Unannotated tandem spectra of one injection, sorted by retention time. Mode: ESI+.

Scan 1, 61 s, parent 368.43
271.87(100)
354.89(59)
311.86(55)
330.87(53)
357.87(53)
332.22(51)
248.05(50)
254.03(50)
312.18(50)
243.41(50)
320.90(50)
300.52(49)
227.38(48)
291.89(48)
290.90(46)
329.61(46)
365.89(46)
313.01(44)
328.38(44)
232.91(43)
287.87(43)
341.46(43)

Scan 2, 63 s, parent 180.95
97.97(100)
126.47(85)
146.97(70)
134.95(68)
129.93(66)
170.54(59)
143.99(58)
159.97(58)
118.94(56)
136.94(55)
123.98(52)
154.97(52)
175.00(51)
102.01(47)
141.95(47)
152.95(47)
145.97(46)
122.06(44)
164.97(43)
113.97(41)
157.00(40)
100.95(38)

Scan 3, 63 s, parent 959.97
959.96(100)
871.60(22)
590.95(19)
905.06(19)
921.53(19)
951.86(19)
745.68(18)
960.07(18)
897.73(17)
772.64(13)
355.35(12)
846.61(12)
895.36(12)
959.81(11)
885.52(9)
960.33(7)

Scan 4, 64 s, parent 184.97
124.98(100)
133.98(99)
184.97(94)
144.00(73)
115.97(70)
163.97(70)
98.96(68)
141.95(64)
152.96(63)
118.94(58)
134.48(52)
166.96(43)
174.96(41)
135.98(40)
134.02(38)
125.99(36)
151.99(36)
159.97(36)
157.94(35)
172.57(35)
142.98(34)
176.53(34)

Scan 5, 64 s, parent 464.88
446.86(100)
428.85(60)
396.90(43)
342.36(42)
330.86(41)
244.11(39)
381.36(37)
316.10(36)
388.25(36)
410.84(36)
318.85(36)
337.03(35)
332.86(34)
337.38(32)
364.84(32)
372.24(32)
166.01(31)
420.83(31)
138.06(31)
388.85(31)
423.85(31)
428.80(31)

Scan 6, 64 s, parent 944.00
943.99(100)
812.32(39)
122.06(26)
800.80(23)
848.63(22)
686.66(22)
796.96(21)
755.72(20)
901.43(19)
828.73(18)
882.52(14)
677.13(13)
693.02(13)
480.91(9)
944.18(8)
825.85(7)

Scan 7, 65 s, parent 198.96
174.98(100)
156.96(77)
138.95(40)
179.99(32)
152.95(29)
192.99(28)
134.94(26)
180.07(25)
175.96(24)
198.96(22)
161.95(21)
182.95(20)
158.01(19)
173.56(19)
180.96(19)
194.94(19)
120.95(19)
161.01(19)
165.96(18)
199.01(18)
180.94(18)
184.96(17)

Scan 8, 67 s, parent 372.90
354.88(100)
372.90(57)
355.88(40)
329.89(27)
337.88(27)
232.95(20)
294.89(19)
318.87(19)
267.37(18)
321.87(17)
204.54(16)
320.08(16)
249.94(16)
335.06(16)
370.55(16)
228.45(15)
326.88(15)
327.87(15)
246.91(15)
347.40(15)
266.85(14)
332.40(14)

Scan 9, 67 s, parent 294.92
260.91(100)
257.96(74)
251.91(69)
176.91(67)
263.42(64)
269.90(64)
249.90(63)
272.41(63)
230.02(58)
214.90(57)
228.90(56)
232.43(56)
229.02(54)
245.91(54)
294.92(54)
170.05(52)
198.94(52)
267.91(52)
279.93(52)
289.41(52)
181.09(51)
234.95(51)

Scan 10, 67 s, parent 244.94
239.94(100)
212.92(73)
224.42(41)
230.93(40)
240.93(38)
141.96(35)
183.41(35)
176.90(33)
221.93(33)
231.94(33)
189.42(32)
186.06(31)
197.06(30)
225.01(30)
115.37(30)
189.13(29)
203.15(29)
240.43(28)
200.64(28)
198.64(27)
215.47(27)
211.57(27)

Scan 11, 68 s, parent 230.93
191.94(100)
194.91(98)
230.93(68)
155.93(56)
184.96(52)
173.93(48)
200.43(47)
190.92(46)
209.96(46)
177.62(45)
190.42(45)
182.93(44)
211.43(44)
151.12(42)
193.92(42)
229.14(42)
132.10(41)
158.93(41)
194.95(41)
196.93(41)
201.08(41)
174.90(40)

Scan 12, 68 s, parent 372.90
354.88(100)
355.88(40)
346.86(20)
340.91(20)
328.90(19)
336.87(19)
305.25(18)
318.87(18)
333.86(18)
339.86(18)
341.40(18)
372.90(17)
136.10(17)
331.95(17)
349.88(16)
310.86(16)
158.18(15)
239.97(15)
318.42(15)
332.91(15)
272.99(15)
289.39(15)

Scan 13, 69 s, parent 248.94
230.94(100)
223.93(78)
227.95(63)
216.94(62)
178.93(61)
203.44(60)
228.90(57)
224.48(56)
225.91(56)
218.44(54)
107.11(53)
214.92(53)
246.93(52)
180.32(50)
200.95(50)
228.12(50)
241.60(50)
249.15(50)
183.94(49)
204.92(49)
154.86(46)
208.08(46)

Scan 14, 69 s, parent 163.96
133.98(100)
107.46(45)
142.99(45)
124.97(37)
154.96(30)
116.47(28)
163.97(27)
115.97(27)
97.96(24)
106.97(23)
144.00(22)
152.57(22)
125.99(21)
139.99(21)
152.99(19)
157.97(19)
149.85(19)
153.97(19)
118.12(18)
145.28(16)
134.94(16)
126.98(15)

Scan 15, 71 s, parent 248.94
163.97(100)
234.95(83)
224.94(81)
192.96(77)
241.94(72)
220.91(69)
207.96(65)
193.42(64)
172.97(62)
183.95(61)
218.96(61)
201.95(59)
208.96(59)
227.96(59)
200.94(57)
191.95(56)
249.09(56)
223.95(55)
248.95(55)
205.94(52)
152.95(51)
158.93(51)

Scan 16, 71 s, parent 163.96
142.99(100)
124.97(79)
125.99(65)
138.55(55)
115.97(51)
144.00(51)
140.04(50)
134.48(49)
125.48(48)
153.97(47)
115.77(46)
133.98(46)
139.97(46)
134.08(45)
162.01(44)
97.24(43)
145.93(42)
164.03(40)
145.00(38)
128.02(37)
140.95(33)
145.96(32)

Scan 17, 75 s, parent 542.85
464.88(100)
428.85(88)
446.86(73)
430.85(63)
465.88(54)
503.79(50)
446.11(49)
339.87(48)
150.03(47)
432.85(46)
466.81(46)
429.79(44)
390.35(43)
393.83(43)
429.84(43)
496.79(42)
332.86(41)
280.27(41)
462.83(41)
509.80(41)
498.49(40)
507.50(40)

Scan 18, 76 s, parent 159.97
144.00(100)
118.95(61)
134.97(60)
102.50(53)
125.00(53)
97.97(50)
116.98(50)
134.54(50)
114.29(48)
134.94(48)
136.98(47)
107.02(44)
133.96(43)
137.98(41)
147.97(40)
135.94(39)
106.99(38)
144.02(37)
144.98(35)
158.01(23)
125.98(12)
111.36(9)

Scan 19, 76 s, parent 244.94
230.93(100)
182.64(78)
163.91(70)
194.96(68)
176.44(65)
176.89(62)
221.93(62)
209.93(60)
198.14(59)
211.94(59)
117.93(54)
191.94(54)
203.92(53)
210.45(53)
231.93(53)
181.95(52)
213.13(52)
226.10(52)
173.94(50)
202.43(50)
221.44(50)
222.44(48)

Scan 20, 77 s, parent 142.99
124.98(100)
133.98(81)
116.00(57)
97.96(42)
131.97(34)
134.94(34)
116.93(24)
128.17(10)
113.47(5)
136.22(5)

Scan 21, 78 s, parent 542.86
498.50(100)
447.87(88)
464.88(84)
507.49(80)
446.86(78)
410.84(71)
428.86(65)
350.87(61)
482.88(60)
517.93(59)
354.87(57)
339.13(55)
456.83(54)
485.55(54)
411.84(52)
479.15(50)
378.82(49)
484.82(49)
466.44(47)
314.85(46)
487.88(46)
399.31(44)

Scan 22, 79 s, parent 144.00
124.98(100)
143.99(38)
134.94(34)
116.93(33)
133.98(31)
124.93(30)
125.99(27)
136.04(19)
97.97(15)
103.95(15)
128.94(14)
115.97(8)

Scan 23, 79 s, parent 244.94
239.94(100)
198.14(67)
235.91(41)
194.90(41)
198.48(41)
211.07(41)
228.93(39)
231.44(39)
114.09(38)
196.12(38)
203.91(36)
222.46(35)
203.93(34)
229.07(34)
231.95(33)
175.90(33)
199.92(33)
195.97(32)
213.92(32)
230.93(32)
162.11(31)
204.43(31)

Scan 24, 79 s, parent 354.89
329.89(100)
260.93(59)
297.45(56)
311.92(55)
189.38(53)
331.11(52)
325.07(51)
248.94(50)
277.95(50)
332.39(50)
245.11(49)
258.92(49)
287.91(49)
316.38(49)
329.19(48)
353.12(48)
268.90(47)
289.90(47)
299.91(47)
150.06(45)
294.96(45)
318.38(45)

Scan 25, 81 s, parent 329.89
306.88(100)
281.43(70)
290.89(63)
252.47(62)
300.90(59)
288.87(58)
330.16(58)
243.43(57)
312.41(56)
311.42(55)
261.92(52)
322.91(52)
301.74(51)
283.56(50)
292.91(50)
301.90(50)
313.21(50)
263.90(49)
299.91(49)
291.40(47)
297.38(47)
214.92(46)

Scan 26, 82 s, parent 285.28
244.94(100)
269.92(91)
285.28(91)
260.92(90)
285.61(81)
251.91(75)
240.92(66)
261.44(64)
250.44(62)
242.91(61)
223.91(59)
278.92(59)
263.96(55)
144.00(54)
212.92(54)
222.92(53)
224.89(52)
262.42(52)
229.09(51)
246.90(51)
255.06(50)
249.89(49)

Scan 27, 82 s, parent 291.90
258.91(100)
228.92(69)
244.78(68)
214.92(66)
140.92(63)
194.40(63)
262.42(63)
268.90(60)
269.92(60)
263.91(56)
234.96(54)
261.91(54)
222.43(53)
224.92(53)
230.88(53)
269.89(53)
144.08(52)
212.93(52)
233.93(51)
242.44(51)
205.91(49)
249.91(48)

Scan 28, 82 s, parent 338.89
290.89(100)
272.89(65)
329.89(64)
288.90(47)
260.48(45)
262.43(43)
297.90(43)
330.90(43)
223.66(41)
301.90(40)
291.90(40)
296.91(40)
250.11(38)
317.90(37)
223.89(37)
294.92(37)
331.87(37)
167.89(36)
309.07(36)
251.93(35)
107.87(34)
142.84(34)

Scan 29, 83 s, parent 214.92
194.91(100)
125.98(88)
134.94(73)
205.86(73)
164.93(72)
124.97(70)
125.88(69)
162.94(69)
210.94(69)
202.96(68)
98.96(65)
173.93(65)
180.98(65)
201.49(65)
98.46(64)
184.46(61)
134.48(59)
170.96(58)
178.93(58)
184.09(58)
191.94(58)
121.05(57)

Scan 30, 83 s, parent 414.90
370.88(100)
320.89(97)
311.89(89)
317.44(86)
322.87(86)
353.26(83)
360.38(83)
383.84(80)
313.78(79)
345.89(79)
394.88(77)
363.87(76)
386.02(76)
179.12(75)
360.90(75)
376.85(75)
262.83(73)
373.84(73)
396.01(73)
101.85(72)
364.87(72)
372.88(72)

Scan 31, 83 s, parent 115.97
113.97(100)

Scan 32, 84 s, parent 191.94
134.94(100)
174.99(54)
145.98(45)
187.95(44)
152.98(42)
139.01(41)
136.96(40)
116.93(39)
167.97(37)
180.47(35)
173.93(34)
135.07(34)
152.95(33)
123.96(32)
131.90(32)
145.02(32)
190.13(29)
106.26(28)
94.95(28)
105.96(28)
178.92(27)
168.92(22)

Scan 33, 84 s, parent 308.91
299.90(100)
290.91(88)
269.92(78)
250.92(69)
268.92(60)
274.92(59)
265.92(55)
248.39(51)
295.10(51)
308.90(51)
231.43(50)
248.42(50)
220.91(50)
251.95(50)
253.11(48)
273.93(48)
283.92(48)
226.42(47)
304.93(47)
222.92(46)
229.88(46)
288.90(45)

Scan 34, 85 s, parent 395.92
329.89(100)
354.88(86)
377.90(84)
330.87(66)
326.89(62)
303.83(58)
354.53(50)
381.85(49)
202.92(48)
277.41(46)
367.37(46)
353.97(45)
352.89(44)
336.88(44)
360.53(44)
314.39(43)
356.37(42)
379.91(42)
387.56(42)
338.88(41)
203.91(39)
394.17(39)

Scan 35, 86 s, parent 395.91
377.90(100)
355.88(76)
375.88(73)
281.43(56)
349.54(54)
310.93(52)
310.23(51)
330.88(51)
343.88(51)
352.87(50)
320.34(47)
346.89(45)
389.86(45)
297.35(44)
317.95(44)
334.68(44)
300.90(43)
311.91(43)
330.23(43)
327.88(42)
393.37(42)
302.85(41)

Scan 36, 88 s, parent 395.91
377.90(100)
336.88(72)
374.85(64)
306.23(63)
309.91(57)
355.92(57)
307.34(56)
301.91(54)
339.40(54)
262.44(52)
273.85(52)
360.53(52)
202.96(51)
356.41(51)
368.11(50)
354.88(49)
109.73(48)
250.83(48)
263.84(47)
276.96(47)
325.86(47)
359.61(47)

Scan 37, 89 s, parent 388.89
300.90(100)
346.90(75)
149.02(70)
364.91(63)
324.35(49)
361.06(47)
366.88(47)
357.88(46)
267.49(45)
351.06(45)
153.07(45)
332.89(45)
336.91(45)
315.36(44)
332.38(44)
333.85(43)
309.88(42)
347.78(42)
269.91(42)
325.74(42)
269.95(41)
281.84(41)

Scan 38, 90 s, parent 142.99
124.97(100)
115.97(87)
142.99(85)
133.98(80)
102.01(49)
101.97(43)
106.96(42)
95.65(41)
97.92(40)
137.00(39)
113.96(34)
125.99(28)
120.03(25)
125.02(22)
125.48(11)

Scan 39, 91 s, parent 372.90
354.89(100)
372.89(53)
318.86(44)
356.89(44)
306.40(38)
356.00(38)
324.05(37)
346.87(37)
336.88(36)
301.19(36)
347.87(35)
351.86(35)
234.96(34)
250.94(34)
295.07(34)
144.06(33)
372.95(33)
308.86(33)
370.17(33)
279.16(30)
319.86(30)
245.88(29)

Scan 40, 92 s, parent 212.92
133.98(100)
163.96(66)
142.98(63)
124.97(50)
134.48(50)
125.98(42)
155.46(41)
164.93(38)
194.95(38)
172.96(33)
191.46(33)
173.47(31)
164.96(30)
174.56(29)
134.95(28)
193.94(28)
150.93(27)
196.45(27)
115.09(27)
125.48(27)
106.96(26)
175.95(26)

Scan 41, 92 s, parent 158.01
116.98(100)
133.98(97)
106.99(62)
158.01(37)
134.98(30)
126.97(30)
132.22(29)
97.96(29)
142.99(28)
134.95(28)
116.47(26)
102.10(26)
152.96(25)
115.97(24)
106.97(24)
108.00(24)
140.52(24)
98.95(22)
125.00(21)
124.98(21)
140.95(21)
143.99(21)

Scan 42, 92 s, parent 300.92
277.43(100)
212.92(92)
276.94(78)
277.90(71)
232.91(67)
291.39(67)
253.92(66)
182.41(65)
133.44(62)
270.05(61)
269.91(60)
252.93(59)
280.17(59)
258.93(57)
259.89(57)
267.91(57)
257.95(54)
254.88(52)
280.89(52)
293.48(52)
284.92(51)
119.40(50)

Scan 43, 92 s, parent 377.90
329.88(100)
356.89(83)
333.88(79)
264.85(75)
335.62(72)
268.33(64)
299.36(64)
263.88(61)
297.90(61)
337.60(60)
308.93(59)
346.88(59)
309.34(57)
309.87(57)
332.34(54)
336.87(53)
252.92(52)
348.87(51)
264.47(48)
282.02(47)
283.34(47)
316.37(47)

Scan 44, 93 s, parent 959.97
959.97(100)
327.99(23)
834.17(18)
865.97(15)
878.59(13)
884.10(13)
892.70(13)
903.01(13)
177.81(11)
947.52(11)
760.13(10)
917.25(10)
852.58(9)
960.09(9)
659.74(9)
849.90(9)
955.64(9)
866.13(8)
858.68(7)
105.73(5)
948.31(4)
207.31(2)

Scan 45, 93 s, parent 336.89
276.92(100)
294.92(76)
318.78(75)
300.90(73)
224.91(65)
299.03(59)
280.90(58)
331.21(56)
310.82(55)
306.90(53)
328.38(51)
299.89(50)
310.93(50)
193.10(49)
269.14(49)
318.92(49)
211.91(47)
214.95(47)
307.90(45)
152.95(44)
279.89(44)
290.89(44)

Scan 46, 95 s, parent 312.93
294.92(100)
276.91(73)
312.93(35)
259.90(29)
269.92(24)
295.93(18)
237.89(15)
258.90(15)
277.91(15)
291.40(15)
226.03(15)
299.91(15)
284.74(14)
224.89(13)
266.93(13)
282.40(13)
254.88(13)
303.40(13)
277.68(13)
229.09(12)
286.89(12)
290.90(12)

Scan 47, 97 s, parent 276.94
234.95(100)
216.94(62)
180.95(47)
198.93(34)
252.96(27)
257.97(23)
214.91(21)
236.96(18)
266.95(17)
160.78(17)
244.42(16)
218.46(15)
254.95(15)
198.96(15)
199.93(15)
186.46(14)
212.92(14)
223.92(13)
260.92(13)
274.92(13)
181.96(13)
219.93(13)

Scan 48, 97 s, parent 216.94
182.93(100)
200.94(56)
127.99(42)
173.47(40)
176.94(38)
192.94(38)
173.93(38)
182.47(38)
99.39(37)
200.79(37)
191.94(33)
152.97(32)
198.19(31)
137.06(30)
154.98(30)
186.93(30)
194.94(30)
200.93(29)
183.09(28)
199.95(28)
211.96(28)
116.93(28)

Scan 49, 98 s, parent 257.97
234.95(100)
237.95(56)
198.93(48)
217.95(40)
257.95(37)
232.93(37)
250.94(35)
212.91(33)
235.11(32)
237.92(32)
214.93(31)
199.43(30)
216.94(29)
148.04(29)
164.93(29)
216.93(27)
230.43(27)
214.17(27)
123.13(26)
133.98(25)
180.00(25)
212.95(25)

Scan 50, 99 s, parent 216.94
182.94(100)
200.95(39)
174.99(38)
192.09(38)
191.45(38)
110.79(37)
169.96(37)
196.90(37)
203.93(37)
162.95(35)
193.96(35)
157.95(34)
191.94(34)
180.58(33)
148.93(33)
191.78(33)
184.01(32)
200.92(31)
155.92(31)
172.04(31)
175.56(30)
182.07(30)

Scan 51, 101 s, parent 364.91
344.88(100)
323.87(68)
331.88(60)
330.35(56)
303.41(56)
193.09(53)
328.38(53)
97.00(52)
233.95(52)
327.88(52)
335.91(52)
356.20(52)
241.94(51)
317.53(51)
336.85(51)
332.37(46)
365.12(46)
261.87(45)
306.89(45)
320.43(45)
320.84(45)
312.93(44)

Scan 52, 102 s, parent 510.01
438.81(100)
446.84(75)
425.00(73)
474.83(69)
387.81(65)
464.50(64)
329.89(62)
493.27(61)
449.82(60)
440.81(59)
462.80(59)
432.17(57)
479.79(56)
489.18(56)
421.37(55)
357.88(53)
293.84(51)
380.89(51)
414.86(51)
408.48(49)
425.82(49)
429.79(49)

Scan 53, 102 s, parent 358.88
290.90(100)
338.91(80)
183.11(69)
330.89(64)
333.89(59)
296.20(55)
317.82(55)
312.37(52)
271.93(50)
345.93(50)
329.90(50)
252.13(49)
265.89(49)
309.90(49)
320.88(49)
291.01(48)
297.43(47)
316.93(47)
331.41(47)
333.40(47)
298.88(46)
300.35(46)

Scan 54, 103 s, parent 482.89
364.88(100)
424.84(76)
435.16(50)
411.83(49)
459.36(45)
379.83(44)
232.94(44)
438.90(44)
447.82(42)
387.89(41)
253.00(40)
384.44(39)
437.05(39)
466.82(39)
350.44(38)
375.90(38)
396.77(38)
399.84(38)
283.90(36)
331.23(36)
426.33(36)
433.84(36)

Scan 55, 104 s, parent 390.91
354.89(100)
365.91(58)
226.89(54)
269.92(49)
337.22(49)
350.24(49)
244.58(47)
342.37(47)
346.90(47)
101.07(46)
325.20(46)
361.88(46)
237.05(44)
355.00(44)
271.88(43)
272.50(43)
331.89(43)
352.89(43)
341.88(42)
357.65(42)
331.48(42)
339.87(42)

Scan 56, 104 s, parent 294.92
269.92(100)
232.94(66)
272.91(66)
230.93(64)
101.07(60)
275.46(59)
184.04(58)
193.91(58)
277.92(58)
285.68(58)
222.91(56)
178.18(55)
258.95(55)
290.90(54)
214.96(53)
242.91(52)
254.92(52)
256.91(52)
186.92(51)
227.01(51)
250.74(49)
213.02(48)

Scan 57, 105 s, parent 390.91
354.89(100)
386.88(42)
347.13(39)
341.90(36)
329.73(36)
354.86(36)
382.91(36)
222.89(35)
231.94(35)
304.87(35)
300.41(34)
381.15(34)
341.87(33)
353.52(32)
308.91(30)
326.88(30)
356.90(30)
332.40(30)
370.96(30)
274.91(29)
346.90(29)
345.51(29)

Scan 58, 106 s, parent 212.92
124.97(100)
142.99(52)
125.99(50)
191.94(38)
200.95(37)
133.98(36)
212.97(32)
158.95(32)
154.96(31)
147.51(30)
172.97(27)
173.47(26)
119.94(25)
163.96(25)
177.97(25)
148.96(25)
196.92(25)
153.12(24)
124.95(23)
152.93(23)
149.44(22)
171.12(22)

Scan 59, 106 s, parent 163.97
125.99(100)
133.98(64)
142.99(64)
135.99(63)
120.96(57)
154.96(56)
136.95(55)
116.93(46)
124.98(46)
141.00(46)
154.49(46)
125.47(43)
117.97(42)
144.00(42)
145.48(40)
163.96(38)
116.96(34)
149.02(27)
122.12(24)
134.95(22)
133.93(12)
134.32(11)

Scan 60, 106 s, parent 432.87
406.84(100)
432.86(74)
296.87(69)
242.90(60)
369.64(54)
352.89(50)
393.83(50)
411.83(50)
269.91(49)
273.09(48)
285.87(48)
403.85(48)
357.88(46)
367.53(45)
408.17(45)
347.33(44)
348.87(44)
375.36(44)
414.89(44)
426.91(44)
270.91(43)
417.85(43)

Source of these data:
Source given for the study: Montastraea annularis
MS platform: maXis
Study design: Microbial isolates associated with the coral Montastraea annularis were profiled by mass spectrometry for molecular networking. The runs include isolate extracts, a media blank and a solvent blank.
Sample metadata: method: maXis
Dataset: M annularis microbial community isolates
